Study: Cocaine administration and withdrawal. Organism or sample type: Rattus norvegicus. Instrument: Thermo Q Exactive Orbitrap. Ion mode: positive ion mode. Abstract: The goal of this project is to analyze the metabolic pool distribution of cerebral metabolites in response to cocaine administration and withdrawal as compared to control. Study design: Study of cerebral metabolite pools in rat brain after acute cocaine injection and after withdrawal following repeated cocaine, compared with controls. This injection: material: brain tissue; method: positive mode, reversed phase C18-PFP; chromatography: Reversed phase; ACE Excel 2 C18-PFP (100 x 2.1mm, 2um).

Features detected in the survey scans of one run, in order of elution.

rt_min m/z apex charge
1.45 406.4 4.8e4 -
1.46 223.3 6.9e4 -
1.46 406.9 4.7e4 -
1.46 389.8 2.9e4 -
1.46 347.3 2.7e4 -
1.46 104.3 2.6e4 -
1.46 237.1 2.6e4 -
1.46 105.2 5.7e4 -
1.46 238.1 2.6e4 -
1.47 186.1 9.8e4 -
1.47 220.1 7.5e4 -
1.47 195.9 6.8e4 -
1.47 180.1 4.6e4 -
1.47 440.0 4.1e4 -
1.47 215.2 3.3e4 -
1.47 351.0 2.5e4 -
1.48 176.2 7.1e4 -
1.48 566.9 3.6e4 -
1.48 819.4 7.3e4 -
1.48 417.5 6.9e4 1
1.48 138.2 6.1e4 -
1.48 302.9 4.4e4 -
1.48 669.4 3.6e4 -
1.48 414.1 3.1e4 -
1.49 804.5 9.0e4 1
1.49 698.9 6.0e4 -
1.49 667.2 5.6e4 1
1.49 431.2 4.8e4 1
1.49 414.7 4.7e4 -
1.49 670.3 4.4e4 -
1.49 227.0 3.2e4 -
1.49 561.8 6.4e4 1
1.49 666.3 4.7e4 -
1.49 564.7 3.9e4 1
1.49 225.0 3.1e4 -
1.49 249.0 3.1e4 -
1.50 297.0 3.8e4 -
1.50 720.4 2.7e4 -
1.50 526.9 2.6e4 -
1.51 322.9 6.4e4 -
1.52 375.1 9.3e4 1
1.52 257.2 7.8e4 1
1.52 380.0 7.8e4 -
1.52 104.2 4.2e4 -
1.52 299.3 3.9e4 -
1.52 105.2 3.8e4 -
1.52 387.8 3.7e4 1
1.52 640.6 2.7e4 -
1.53 255.4 7.3e4 -
1.53 205.1 3.7e4 -
1.53 256.3 3.1e4 -
1.54 405.5 6.5e4 -
1.54 146.2 4.2e4 -
1.54 540.2 3.8e4 1
1.54 122.4 2.6e4 -
1.54 140.2 4.3e4 -
1.54 203.1 2.5e4 -
1.55 241.2 4.2e4 1
1.56 178.2 8.1e4 -
1.56 310.2 5.2e4 -
1.56 127.2 5.1e4 -
1.56 364.1 4.1e4 -
1.56 318.1 3.3e4 -
1.56 271.1 6.7e4 -
1.56 237.2 4.4e4 -
1.57 243.2 5.5e4 -
1.57 485.3 3.2e4 1
1.58 211.3 5.8e4 -
1.58 269.1 4.6e4 -
1.58 503.9 3.7e4 -
1.58 586.7 2.7e4 1
1.58 226.2 5.0e4 -
1.58 190.2 3.7e4 -
1.58 130.2 3.5e4 -
1.59 466.8 3.6e4 -
1.59 171.1 3.3e4 -
1.60 147.1 3.0e4 -
1.60 221.1 4.2e4 -
1.60 189.1 4.0e4 -
1.60 335.0 2.8e4 -
1.60 378.0 2.8e4 -
1.61 95.6 1.1e5 -
1.61 393.1 5.0e4 1
1.61 347.2 2.7e4 -
1.62 339.2 4.8e4 1
1.62 227.9 4.7e4 -
1.62 259.2 3.1e4 -
1.62 455.3 3.0e4 -
1.62 389.1 2.8e4 -
1.62 427.2 2.4e4 -
1.62 234.1 5.5e4 -
1.62 264.1 5.0e4 -
1.62 253.2 4.9e4 -
1.62 239.1 4.7e4 -
1.62 148.1 3.4e4 -
1.62 311.2 2.7e4 -
1.63 456.1 8.6e4 1
1.63 213.0 3.8e4 -
1.64 168.2 9.6e4 -
1.64 215.1 3.3e4 -
1.64 123.1 3.5e4 -
1.64 214.2 3.1e4 -
1.65 298.1 4.4e4 -
1.65 131.2 3.8e4 -
1.67 179.1 9.3e4 -
1.67 373.3 3.5e4 -
1.67 293.1 2.7e4 -
1.67 339.2 2.6e4 -
1.68 348.1 5.3e4 -
1.68 460.1 2.5e4 1
1.69 100.2 6.7e4 -
1.69 217.1 6.4e4 -
1.69 259.1 4.4e4 -
1.69 319.3 2.7e4 -
1.70 206.1 2.7e4 -
1.70 366.1 1.0e5 1
1.70 150.1 6.9e4 -
1.70 413.2 5.6e4 1
1.70 225.1 2.9e4 -
1.71 83.0 3.4e4 -
1.72 220.0 5.4e4 -
1.72 505.7 5.2e4 1
1.72 416.2 4.3e4 -
1.72 485.5 3.6e4 -
1.72 165.0 2.8e4 -
1.72 346.1 9.0e4 -
1.72 269.1 3.5e4 -
1.72 384.8 3.3e4 -
1.74 249.1 8.8e4 -
1.75 301.0 8.0e4 1
1.75 216.1 7.1e4 -
1.75 305.7 4.3e4 -
1.75 204.2 3.5e4 -
1.76 195.1 1.1e5 -
1.76 145.2 1.0e5 -
1.76 250.2 1.0e5 -
1.76 201.0 7.3e4 -
1.76 184.1 4.8e4 -
1.76 202.0 4.4e4 -
1.76 305.4 3.7e4 -
1.76 200.2 3.5e4 -
1.76 80.3 2.8e4 -
1.76 228.2 2.7e4 -
1.77 177.0 2.8e4 -
1.77 167.1 7.3e4 -
1.78 290.2 9.0e4 1
1.78 458.0 3.6e4 1
1.78 237.2 3.1e4 -
1.78 610.2 2.8e4 1
1.80 185.2 7.3e4 -
1.80 333.2 3.4e4 -
1.80 251.2 1.1e5 1
1.80 384.8 6.3e4 1
1.80 279.1 6.0e4 -
1.81 257.1 5.0e4 -
1.82 413.9 1.0e5 1
1.82 239.1 1.0e5 -
1.82 218.1 4.9e4 -
1.83 414.0 9.9e4 1
1.83 286.9 3.3e4 -
1.83 324.2 2.5e4 -
1.83 172.3 1.1e5 -
1.83 128.2 6.9e4 -
1.83 341.8 6.1e4 1
1.83 234.0 4.6e4 -
1.84 144.2 5.6e4 -
1.85 337.9 7.1e4 -
1.85 390.1 4.5e4 -
1.85 721.9 3.6e4 -
1.85 911.3 2.5e4 -
1.85 537.3 2.4e4 -
1.85 197.0 5.9e4 -
1.85 336.8 4.7e4 -
1.85 243.4 4.3e4 -
1.85 259.2 3.0e4 -
1.86 225.9 1.1e5 -
1.86 333.8 7.3e4 1
1.86 227.0 6.7e4 -
1.86 416.9 4.6e4 -
1.86 296.9 4.4e4 -
1.86 714.8 3.1e4 1
1.86 83.0 3.0e4 -
1.86 246.2 2.8e4 -
1.86 283.0 2.6e4 -
1.86 254.8 2.6e4 -
1.86 406.7 2.6e4 -
1.87 441.5 1.0e5 1
1.87 95.6 9.9e4 -
1.87 415.9 6.9e4 -
1.87 363.8 3.9e4 -
1.87 265.0 2.7e4 -
1.87 277.1 5.9e4 1
1.87 251.1 5.0e4 -
1.87 526.0 4.5e4 -
1.87 311.1 4.5e4 -
1.87 526.9 3.2e4 1
1.88 203.1 4.8e4 -
1.89 217.1 4.5e4 -
1.89 221.1 4.4e4 -
1.89 404.1 4.3e4 -
